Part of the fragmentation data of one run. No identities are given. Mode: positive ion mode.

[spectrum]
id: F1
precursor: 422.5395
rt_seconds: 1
M/Z,relative abundance
149.013,100
131.002,90
167.022,23
98.976,18

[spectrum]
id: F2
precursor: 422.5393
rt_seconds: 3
M/Z,relative abundance
149.011,100
131.001,67
167.024,26
112.992,20
98.975,13
353.950,13

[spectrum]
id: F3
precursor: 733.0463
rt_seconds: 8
M/Z,relative abundance
622.028,100
644.010,83
377.018,58
167.023,33
131.003,31
149.014,25
602.022,17
386.024,16
623.034,13
645.025,10
115.037,9

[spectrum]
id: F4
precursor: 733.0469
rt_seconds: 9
M/Z,relative abundance
622.027,100
644.013,63
149.013,42
377.018,40
167.022,19
131.003,19
623.030,13
602.030,10
641.002,8
115.037,8

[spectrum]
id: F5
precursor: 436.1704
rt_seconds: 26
M/Z,relative abundance
231.084,100
145.049,20
163.060,17
180.087,15
127.039,9
191.039,7
226.129,7
214.059,6
232.087,6
205.055,5
200.044,5
228.075,5
85.029,4
109.028,3

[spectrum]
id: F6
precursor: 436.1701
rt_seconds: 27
M/Z,relative abundance
231.084,100
145.049,17
163.060,15
180.087,13
127.039,7
214.060,7
191.039,6
200.044,5
228.076,5
232.088,5
226.129,5
205.055,5
109.028,4
182.034,3

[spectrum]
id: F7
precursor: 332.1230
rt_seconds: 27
M/Z,relative abundance
191.039,100
200.043,67
201.007,63
149.060,53
182.035,47
205.054,41
219.017,40
155.029,40
214.059,39
127.039,37
105.034,31
146.022,31
161.029,31
189.008,29

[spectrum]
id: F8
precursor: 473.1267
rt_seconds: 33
M/Z,relative abundance
473.127,100
200.044,19
311.073,13
191.040,10
307.070,4
455.119,4
245.048,4
182.033,4
295.086,3
265.064,3
214.059,3
293.057,3
127.041,2
209.049,2

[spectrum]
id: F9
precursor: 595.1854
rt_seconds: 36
M/Z,relative abundance
311.074,100
109.028,64
127.039,21
253.073,16
235.060,13
145.049,9
271.081,8
207.066,6
312.080,4
97.028,4
245.049,4
317.072,3
85.029,3
163.057,3

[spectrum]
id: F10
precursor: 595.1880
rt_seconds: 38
M/Z,relative abundance
109.029,100
311.075,82
127.039,43
253.071,27
235.059,20
245.050,13
271.082,13
145.050,9
110.030,8
207.065,8
177.056,7
317.073,6
312.080,6
97.028,5

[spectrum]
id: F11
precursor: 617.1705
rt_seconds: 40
M/Z,relative abundance
617.169,100
540.005,31
477.991,15
558.016,14
393.969,8
455.116,7
475.994,7
455.987,5
415.975,4
109.030,4
317.070,4
413.977,4
331.950,3
398.095,3

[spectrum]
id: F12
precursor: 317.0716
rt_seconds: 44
M/Z,relative abundance
149.060,100
105.034,44
109.029,24
150.062,13
194.034,7
236.041,6
98.973,6
164.021,6
175.015,6
125.019,5
225.003,5
106.038,5
243.023,5

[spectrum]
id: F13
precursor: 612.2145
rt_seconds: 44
M/Z,relative abundance
109.029,100
127.040,49
235.061,48
253.069,32
271.083,27
317.070,26
207.064,17
398.100,16
245.050,16
455.118,10
145.049,9
97.028,9
236.052,9
293.064,8

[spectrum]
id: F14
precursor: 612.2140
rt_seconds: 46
M/Z,relative abundance
109.029,100
127.039,51
235.059,38
253.071,35
317.070,28
145.049,28
271.077,18
398.098,17
207.064,17
293.065,16
245.050,15
455.120,10
110.033,10
177.056,10

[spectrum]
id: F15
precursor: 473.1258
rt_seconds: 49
M/Z,relative abundance
473.126,100
293.060,32
471.097,19
311.078,16
209.048,11
455.119,10
245.049,10
200.047,7
109.030,6
236.044,5
294.065,5
191.031,5

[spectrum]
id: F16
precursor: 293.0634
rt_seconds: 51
M/Z,relative abundance
293.063,100
157.084,13
131.004,3
177.006,2

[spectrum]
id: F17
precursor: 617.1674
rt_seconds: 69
M/Z,relative abundance
617.168,100
540.004,51
477.990,24
558.019,19
455.986,13
475.995,10
393.973,10
415.970,8
413.978,8
455.117,6
351.959,6
331.954,5
317.071,4
353.955,3

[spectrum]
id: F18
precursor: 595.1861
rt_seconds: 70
M/Z,relative abundance
109.029,100
127.039,38
325.089,36
253.070,20
207.065,12
245.048,12
145.048,11
293.064,11
177.057,10
235.059,8
163.062,8
323.072,7
236.047,7
271.083,6

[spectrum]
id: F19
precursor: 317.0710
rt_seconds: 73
M/Z,relative abundance
149.060,100
105.035,25
109.027,17
150.063,11
201.007,7
189.007,6
245.051,6
106.036,5

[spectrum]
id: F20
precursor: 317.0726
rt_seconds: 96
M/Z,relative abundance
149.059,100
105.034,25
216.123,15
150.066,11
217.126,6
189.008,5
159.065,5
201.006,5

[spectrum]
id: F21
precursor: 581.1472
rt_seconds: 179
M/Z,relative abundance
581.149,100
311.073,9
419.093,4
109.029,3
293.064,3
420.105,3
127.037,3
309.035,3
455.106,2

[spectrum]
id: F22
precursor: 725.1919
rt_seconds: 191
M/Z,relative abundance
725.190,100
455.117,9
109.031,5
253.075,5
419.095,5
223.062,4
409.186,4
365.082,3
563.133,3

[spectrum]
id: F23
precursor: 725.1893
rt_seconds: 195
M/Z,relative abundance
725.189,100
109.029,6
253.073,5
455.111,3
452.103,2
419.091,2
254.073,2
290.050,2

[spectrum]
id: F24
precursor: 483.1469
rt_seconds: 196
M/Z,relative abundance
483.147,100
317.083,12
351.105,4

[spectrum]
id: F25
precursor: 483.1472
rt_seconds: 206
M/Z,relative abundance
483.148,100
395.096,5
109.028,4

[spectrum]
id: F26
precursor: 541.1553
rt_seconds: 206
M/Z,relative abundance
109.028,100
207.065,15
189.053,12
235.060,8
127.040,8
110.031,8
290.058,8
371.075,7
245.048,6
190.058,5
337.103,5
452.098,5
229.047,5
253.061,4

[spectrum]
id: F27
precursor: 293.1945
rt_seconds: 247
M/Z,relative abundance
230.107,100
248.116,95
135.044,39
212.096,33
72.081,21
194.086,15
231.112,12
249.123,11
257.115,10
207.088,10
193.125,8
193.079,8
171.070,7
202.128,7

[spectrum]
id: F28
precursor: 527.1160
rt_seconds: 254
M/Z,relative abundance
527.118,100
401.086,19
177.054,7
524.322,6

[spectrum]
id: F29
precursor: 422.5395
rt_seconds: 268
M/Z,relative abundance
131.001,100
149.012,79
167.024,64
376.513,34
297.482,29
308.483,27
318.490,27
307.487,24
327.493,24

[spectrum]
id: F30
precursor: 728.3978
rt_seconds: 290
M/Z,relative abundance
151.040,100
137.059,21
728.398,12
393.133,11
498.171,9
517.184,8
152.042,8
615.319,7
193.050,6
211.060,6
499.178,6
341.101,5
259.098,5
394.133,4

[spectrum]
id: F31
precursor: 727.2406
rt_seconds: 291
M/Z,relative abundance
151.039,100
137.060,11
393.136,10
259.098,9
498.172,7
152.042,6
517.183,6
499.174,6
337.107,6
518.190,5
365.136,5
211.059,5
622.008,4
125.059,4

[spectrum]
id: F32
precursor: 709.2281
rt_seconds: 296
M/Z,relative abundance
367.152,100
151.039,63
327.159,38
395.111,37
368.155,18
337.106,13
328.160,12
151.075,11
203.107,8
396.115,7
137.059,6
365.139,6
152.043,5
385.163,5

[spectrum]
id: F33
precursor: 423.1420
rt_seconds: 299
M/Z,relative abundance
423.143,100
131.002,35
149.011,27
151.040,23
274.940,10
221.037,10
131.048,10

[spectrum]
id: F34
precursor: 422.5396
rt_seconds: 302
M/Z,relative abundance
149.013,100
131.003,67
151.041,32
167.025,27
297.076,22
151.007,16
287.951,14
245.934,13

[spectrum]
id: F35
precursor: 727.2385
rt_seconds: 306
M/Z,relative abundance
151.039,100
137.061,23
724.272,15
152.044,12
393.128,10
517.184,8
725.270,6
622.024,5
341.105,5
433.138,4
391.100,4
193.051,3
557.175,3
499.173,3

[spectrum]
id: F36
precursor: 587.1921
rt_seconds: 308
M/Z,relative abundance
151.039,100
175.039,36
463.140,28
339.087,22
587.192,22
417.133,16
283.096,14
137.060,14
231.066,11
293.080,10
152.043,9
445.130,9
311.093,9
341.105,9

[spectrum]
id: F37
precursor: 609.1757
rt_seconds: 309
M/Z,relative abundance
609.173,100
151.038,10
565.189,6
337.109,5

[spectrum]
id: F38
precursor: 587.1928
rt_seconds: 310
M/Z,relative abundance
151.040,100
175.040,27
417.137,20
463.139,20
587.191,20
137.061,19
339.085,18
283.099,12
445.130,10
131.050,10
389.139,9
311.094,9
231.066,9
371.129,8

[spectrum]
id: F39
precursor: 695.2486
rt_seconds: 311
M/Z,relative abundance
151.039,100
471.143,21
297.112,15
308.103,9
137.059,8
337.104,8
472.148,8
483.179,8
163.039,8
499.183,7
152.046,7
259.093,6
525.192,6
309.115,5

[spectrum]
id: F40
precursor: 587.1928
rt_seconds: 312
M/Z,relative abundance
151.040,100
231.068,28
137.059,23
257.079,13
321.111,13
233.080,11
429.135,10
297.113,10
199.036,9
417.131,9
175.038,9
129.054,9
389.135,8
281.080,7

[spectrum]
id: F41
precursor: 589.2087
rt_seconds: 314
M/Z,relative abundance
151.039,100
175.039,26
137.060,24
463.138,23
339.088,22
587.191,18
417.133,17
231.066,16
297.112,13
311.092,12
283.097,11
445.129,10
293.082,9
418.138,9

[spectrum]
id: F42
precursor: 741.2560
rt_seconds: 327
M/Z,relative abundance
151.039,100
167.070,24
259.096,14
137.061,8
177.052,7
152.044,6
225.078,5
517.188,5
260.103,4
555.172,4
165.055,4
179.070,4
203.102,4
453.338,4

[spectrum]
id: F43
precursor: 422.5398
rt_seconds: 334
M/Z,relative abundance
149.013,100
131.001,92
151.041,90
167.022,46
137.057,39

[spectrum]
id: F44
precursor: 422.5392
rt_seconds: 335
M/Z,relative abundance
149.013,100
167.022,76
130.999,61
393.972,28
189.053,25
413.976,22
312.936,21

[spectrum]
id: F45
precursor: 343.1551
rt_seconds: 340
M/Z,relative abundance
151.039,100
137.058,58
161.059,19
163.077,16
191.108,15
240.234,13
105.034,11
149.060,11
159.078,11
151.074,11
138.063,8
103.054,8
219.099,8
131.048,8

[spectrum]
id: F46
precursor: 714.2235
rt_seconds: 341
M/Z,relative abundance
151.040,100
714.215,33
369.169,20
285.075,15
544.151,14
137.058,13
425.121,11
544.662,11
337.100,9
481.165,9
385.102,9
377.106,9
541.188,8
374.095,8

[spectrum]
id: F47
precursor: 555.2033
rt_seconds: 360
M/Z,relative abundance
137.060,100
175.039,61
321.110,37
199.076,24
431.149,23
207.066,20
371.123,15
138.065,14
322.115,12
147.044,10
103.054,8
333.110,8
277.087,8
417.133,7

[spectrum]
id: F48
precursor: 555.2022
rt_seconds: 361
M/Z,relative abundance
137.059,100
321.112,76
175.040,64
431.144,27
199.076,18
277.086,14
399.121,13
309.109,13
131.048,12
207.066,12
138.064,11
103.055,11
176.042,11
147.044,10

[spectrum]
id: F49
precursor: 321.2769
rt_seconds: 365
M/Z,relative abundance
209.151,100
321.275,16
210.156,15
189.049,4
127.072,4
236.184,4
167.021,4
139.077,4
131.003,3
149.010,3

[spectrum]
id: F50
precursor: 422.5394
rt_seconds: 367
M/Z,relative abundance
149.013,100
131.002,59
167.023,42
193.087,35
194.096,18
98.974,14
390.090,13
177.009,12
203.071,10
116.985,10

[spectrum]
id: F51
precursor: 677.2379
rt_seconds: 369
M/Z,relative abundance
151.039,100
137.060,38
152.043,13
321.111,12
367.118,12
205.050,12
309.109,8
525.192,8
307.094,8
335.133,7
337.108,7
365.135,7
323.128,6
481.175,6

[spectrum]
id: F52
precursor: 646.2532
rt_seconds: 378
M/Z,relative abundance
297.113,100
437.194,42
187.075,24
201.091,24
137.060,22
335.128,20
298.117,17
438.198,16
321.113,16
333.115,15
347.129,13
521.198,11
299.125,9
175.078,7

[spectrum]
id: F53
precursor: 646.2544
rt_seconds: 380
M/Z,relative abundance
297.112,100
201.091,34
187.076,31
137.060,28
333.113,25
335.129,21
321.113,18
298.115,18
521.198,17
437.196,15
347.128,14
299.127,13
175.076,10
307.096,8

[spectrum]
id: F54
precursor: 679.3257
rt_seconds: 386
M/Z,relative abundance
151.039,100
137.061,53
321.110,21
351.156,20
365.138,19
337.108,14
505.166,14
261.225,13
321.077,13
323.131,11
335.130,11
337.139,11
359.128,10
481.164,9

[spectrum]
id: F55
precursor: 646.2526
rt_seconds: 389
M/Z,relative abundance
297.113,100
201.091,36
187.076,31
333.113,26
137.060,25
335.128,22
321.113,19
298.115,17
521.198,16
347.129,14
299.127,14
175.076,10
317.116,7
303.101,7

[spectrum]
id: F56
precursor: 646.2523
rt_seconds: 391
M/Z,relative abundance
337.105,100
297.113,97
187.075,82
201.092,75
333.113,67
137.060,46
521.197,34
335.129,34
321.113,33
347.128,31
299.128,27
298.116,19
175.076,16
334.117,15

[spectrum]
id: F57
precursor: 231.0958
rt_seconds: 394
M/Z,relative abundance
137.060,100
123.045,90
197.012,65
179.002,56
215.024,54
160.991,23
160.029,22
138.063,14
151.024,14
203.080,13
180.009,13
198.017,11
211.998,11
158.031,10

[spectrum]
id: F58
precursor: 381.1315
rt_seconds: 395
M/Z,relative abundance
381.132,100
203.055,5

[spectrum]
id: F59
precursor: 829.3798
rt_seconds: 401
M/Z,relative abundance
411.178,100
441.189,72
412.181,22
442.192,18
216.077,17
217.083,5
413.185,4
443.196,4
437.195,3

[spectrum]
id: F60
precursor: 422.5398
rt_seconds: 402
M/Z,relative abundance
149.010,100
167.021,29
131.001,24
98.973,17

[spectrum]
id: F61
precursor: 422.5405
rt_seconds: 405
M/Z,relative abundance
149.013,100
131.002,76
167.023,30
393.972,18
137.058,13
205.019,12

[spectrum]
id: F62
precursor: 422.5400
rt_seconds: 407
M/Z,relative abundance
149.013,100
131.001,95
167.023,60
98.975,26
267.016,21

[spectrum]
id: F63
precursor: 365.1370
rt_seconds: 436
M/Z,relative abundance
365.136,100
203.052,19
189.011,5
243.099,5
149.015,5

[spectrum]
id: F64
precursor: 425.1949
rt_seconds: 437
M/Z,relative abundance
131.001,100
167.023,73
149.014,55
216.076,49
369.203,34
423.245,25
415.970,24
218.094,23

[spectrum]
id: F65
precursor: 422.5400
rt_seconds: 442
M/Z,relative abundance
131.001,100
149.014,92
167.022,57
420.196,21

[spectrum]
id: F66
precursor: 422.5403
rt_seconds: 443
M/Z,relative abundance
149.013,100
131.003,49
167.022,27
112.990,15
223.052,14
98.977,13
321.138,13
377.015,12
393.974,12

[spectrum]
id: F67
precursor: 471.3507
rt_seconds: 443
M/Z,relative abundance
471.348,100
317.211,16
235.169,16
175.145,11
189.167,9
217.160,7
425.337,5
407.327,4
135.086,4

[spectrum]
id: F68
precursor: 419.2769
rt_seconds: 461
M/Z,relative abundance
419.277,100
149.013,10
167.022,8
130.998,6
293.129,4
189.007,3

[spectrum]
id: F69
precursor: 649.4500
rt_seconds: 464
M/Z,relative abundance
649.451,100
337.107,14
338.109,2

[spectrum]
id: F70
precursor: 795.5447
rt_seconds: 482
M/Z,relative abundance
795.546,100

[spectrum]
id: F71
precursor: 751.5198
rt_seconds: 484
M/Z,relative abundance
751.519,100

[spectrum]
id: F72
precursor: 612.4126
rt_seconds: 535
M/Z,relative abundance
612.416,100
203.052,5
389.255,4
447.288,3

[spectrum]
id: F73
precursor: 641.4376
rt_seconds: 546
M/Z,relative abundance
641.436,100
244.846,3
447.294,3
203.056,3
337.108,3

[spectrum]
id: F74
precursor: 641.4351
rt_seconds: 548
M/Z,relative abundance
641.436,100
117.092,4
447.295,3

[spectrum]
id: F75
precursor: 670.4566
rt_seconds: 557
M/Z,relative abundance
670.458,100
337.102,6
338.118,5

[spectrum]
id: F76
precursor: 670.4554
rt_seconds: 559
M/Z,relative abundance
670.459,100
389.255,5
447.296,4
365.107,3
505.335,3

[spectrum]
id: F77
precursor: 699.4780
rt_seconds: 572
M/Z,relative abundance
699.479,100
389.253,5
365.108,4
337.109,4

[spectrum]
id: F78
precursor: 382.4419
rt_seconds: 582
M/Z,relative abundance
382.443,100
203.050,18

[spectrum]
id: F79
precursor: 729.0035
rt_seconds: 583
M/Z,relative abundance
728.998,100
365.109,8
505.342,6
203.059,5
563.381,4

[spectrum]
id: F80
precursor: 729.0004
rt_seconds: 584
M/Z,relative abundance
729.002,100
337.108,7
203.054,6
727.476,5
447.293,3
563.378,3

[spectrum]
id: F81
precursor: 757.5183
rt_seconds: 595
M/Z,relative abundance
757.521,100
184.073,14
755.460,5
175.133,5
365.107,5
203.052,5
621.422,4
337.105,3

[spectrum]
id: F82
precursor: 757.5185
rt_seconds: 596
M/Z,relative abundance
757.519,100
184.073,11
365.103,6
755.472,6
447.293,5
389.256,5
117.094,4
203.052,4
679.461,4
175.134,3
505.339,3
186.130,3
177.087,3

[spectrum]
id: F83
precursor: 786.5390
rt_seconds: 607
M/Z,relative abundance
786.541,100
184.073,18
203.051,7
175.137,5
447.295,4
365.142,4
621.426,4
505.341,4
233.171,3
679.454,3
365.108,3
185.079,3
186.120,3

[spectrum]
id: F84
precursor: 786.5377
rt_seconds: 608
M/Z,relative abundance
786.541,100
184.074,10
203.053,7
117.090,5
621.421,4
186.125,3
284.817,3
233.177,3
365.102,3
737.514,3
366.145,2
365.135,2
447.301,2

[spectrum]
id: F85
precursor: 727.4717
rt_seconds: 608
M/Z,relative abundance
727.473,100
203.050,12
365.101,8
231.087,7

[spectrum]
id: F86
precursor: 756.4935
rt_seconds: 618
M/Z,relative abundance
756.489,100
475.292,7
649.421,5
203.048,5
184.072,5

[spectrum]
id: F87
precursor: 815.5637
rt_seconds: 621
M/Z,relative abundance
815.562,100
284.813,10
203.051,6
447.292,6
505.332,6
621.406,6
285.813,5
233.175,4
365.108,4
337.090,3

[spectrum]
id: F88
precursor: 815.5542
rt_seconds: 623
M/Z,relative abundance
815.560,100
284.820,11
203.051,6
337.107,5

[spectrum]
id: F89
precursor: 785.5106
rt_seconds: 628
M/Z,relative abundance
785.514,100
184.074,17
203.055,13
365.111,7
417.249,5
533.340,5

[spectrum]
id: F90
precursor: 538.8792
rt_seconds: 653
M/Z,relative abundance
203.053,100
536.616,45
282.279,21
204.053,8
281.292,8
381.803,7
336.802,6
299.304,5
190.904,5
354.811,4
318.794,3

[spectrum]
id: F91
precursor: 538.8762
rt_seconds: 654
M/Z,relative abundance
203.053,100
536.613,49
282.279,27
299.304,10
283.282,8
204.057,7
281.299,7
336.807,5
426.798,5
381.797,5
282.211,3
300.314,3
363.786,3

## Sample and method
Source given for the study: food metagenome
Acquired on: maXis
Study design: A survey of commercially available and homemade beverages (beer, wine, spirits, coffee, tea, milk, juices, soda, kombucha) profiled by untargeted LC-MS/MS for a global foodomics reference. Samples are different beverage types without designed replicates or interventions.
Run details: extract: ethanol extraction; method: C18 RP-UHPLC, positive mode, Bruker maXis Impact; material: Spiced Jaegermeister 35.5% ABV; beverage category: grain/grass
Dataset: GFOP beverage
Accession: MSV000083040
